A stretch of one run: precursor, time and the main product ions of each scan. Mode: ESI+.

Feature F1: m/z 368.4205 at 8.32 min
115.963 100
226.962 83
227.133 66
268.267 62
293.079 83
319.299 97
337.698 21
352.383 76

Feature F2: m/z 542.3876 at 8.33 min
81.033 31
101.097 23
115.111 41
117.090 100
117.109 26
173.153 66
175.131 58
185.134 18
231.195 42
232.194 18
233.172 65
234.177 20
369.258 17
387.273 19

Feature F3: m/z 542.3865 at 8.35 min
81.032 14
101.096 13
115.112 55
117.092 53
173.153 100
174.157 24
175.133 25
176.134 12
191.164 12
231.195 30
233.173 26
291.215 12
307.251 14
429.286 11

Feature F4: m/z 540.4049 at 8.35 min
81.031 24
115.112 100
117.092 82
118.097 18
159.138 29
173.153 91
174.155 21
175.133 65
231.195 52
233.174 31
249.208 33
289.236 18
291.219 21
405.323 19

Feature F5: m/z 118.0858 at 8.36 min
118.089 100

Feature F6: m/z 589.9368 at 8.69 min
101.101 24
105.078 33
115.114 65
117.092 100
118.091 24
135.102 24
173.156 58
175.130 78
233.173 47
293.223 30
384.735 24
389.036 24
575.401 30
587.546 61

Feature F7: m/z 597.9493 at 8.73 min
99.080 14
101.096 16
115.076 21
115.113 78
117.091 55
173.152 100
174.157 13
175.133 47
233.174 40
249.206 16
291.219 14
371.238 15
429.288 15
543.395 17

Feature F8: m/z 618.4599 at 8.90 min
101.094 24
115.076 26
115.104 34
117.091 33
119.095 24
173.152 100
175.132 80
176.110 26
176.134 47
281.249 80
283.249 27
291.209 41
412.264 26
521.280 28

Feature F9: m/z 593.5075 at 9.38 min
101.097 10
115.115 17
116.120 9
117.092 15
210.169 10
233.166 9
291.218 18
302.711 10
310.312 9
425.146 10
569.527 10
590.211 9
590.410 10
593.513 100

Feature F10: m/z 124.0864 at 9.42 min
84.069 10
124.087 100

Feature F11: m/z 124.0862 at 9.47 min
123.050 8
123.091 16
123.960 6
124.043 8
124.086 100

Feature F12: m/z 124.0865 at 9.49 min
108.066 9
124.086 100

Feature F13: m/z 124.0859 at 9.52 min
123.097 17
123.626 15
123.734 7
124.087 100
124.131 8
124.247 8
124.378 7

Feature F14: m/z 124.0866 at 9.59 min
123.093 22
123.885 23
124.087 100

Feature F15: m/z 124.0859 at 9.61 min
107.061 10
124.086 100

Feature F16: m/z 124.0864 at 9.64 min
123.090 17
124.087 100

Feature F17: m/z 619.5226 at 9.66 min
81.033 16
117.092 16
157.122 16
247.186 16
255.230 18
269.216 16
302.139 19
331.952 16
348.239 17
464.856 15
613.068 21
613.407 20
617.507 32
619.530 100

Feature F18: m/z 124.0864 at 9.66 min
107.059 13
124.088 100

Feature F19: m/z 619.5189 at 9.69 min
102.100 14
115.113 16
118.096 14
173.154 15
179.112 13
233.084 14
233.166 14
255.232 44
256.237 14
283.262 45
284.270 18
614.059 18
617.511 20
619.528 100

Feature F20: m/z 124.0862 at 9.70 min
107.061 14
124.087 100

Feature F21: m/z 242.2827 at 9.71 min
241.103 27
241.140 15
241.233 25
242.140 25
242.220 22
242.284 100

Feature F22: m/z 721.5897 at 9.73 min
133.082 9
213.985 10
256.241 9
269.251 15
311.283 10
383.330 13
473.969 12
563.322 9
666.790 17
667.120 18
667.463 11
718.662 12
719.856 12
721.596 100

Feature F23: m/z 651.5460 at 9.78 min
114.064 7
115.077 6
175.127 7
252.224 7
284.262 6
347.273 7
349.265 12
632.449 10
635.533 7
647.401 7
648.613 7
649.130 7
649.535 27
651.552 100

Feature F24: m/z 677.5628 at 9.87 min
115.111 19
117.092 22
173.153 18
247.089 18
269.252 21
421.945 22
438.804 19
453.336 22
466.287 21
487.219 19
527.332 21
551.326 21
675.552 24
677.566 100

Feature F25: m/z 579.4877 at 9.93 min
163.147 11
173.153 18
216.923 13
245.074 12
283.266 12
310.827 14
412.868 13
459.027 15
460.850 10
530.322 15
533.321 12
561.362 13
577.467 11
579.495 100

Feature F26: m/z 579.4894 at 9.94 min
195.068 12
206.891 8
216.919 9
226.947 9
274.886 10
279.278 12
293.243 18
327.061 10
344.325 9
413.863 9
564.395 16
576.500 9
577.658 10
579.494 100

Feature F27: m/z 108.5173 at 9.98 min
77.100 59
77.994 67
88.006 100
89.007 73
95.014 67
96.935 61
97.009 67
98.010 71
98.961 59
99.017 67
100.014 71
100.956 41
102.959 69
106.019 59

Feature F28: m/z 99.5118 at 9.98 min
74.939 26
76.936 24
79.020 31
88.003 100
88.023 39
88.999 34
94.946 41
95.062 40
97.010 78
97.122 16
97.958 30

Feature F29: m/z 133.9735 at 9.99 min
74.925 9
84.945 10
96.939 10
101.007 15
102.010 12
110.015 12
114.958 14
115.964 100
115.993 9
117.957 12
120.965 10
121.957 10
127.990 13
133.975 94

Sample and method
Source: Homo sapiens
MS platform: maXis
Preparation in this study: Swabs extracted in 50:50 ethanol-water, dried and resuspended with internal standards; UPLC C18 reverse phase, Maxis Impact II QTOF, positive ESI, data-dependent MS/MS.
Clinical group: healthy
Material: skin swab, chest
Method: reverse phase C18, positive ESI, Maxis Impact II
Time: Week 3
Dataset: Lululemon clothes study
Accession: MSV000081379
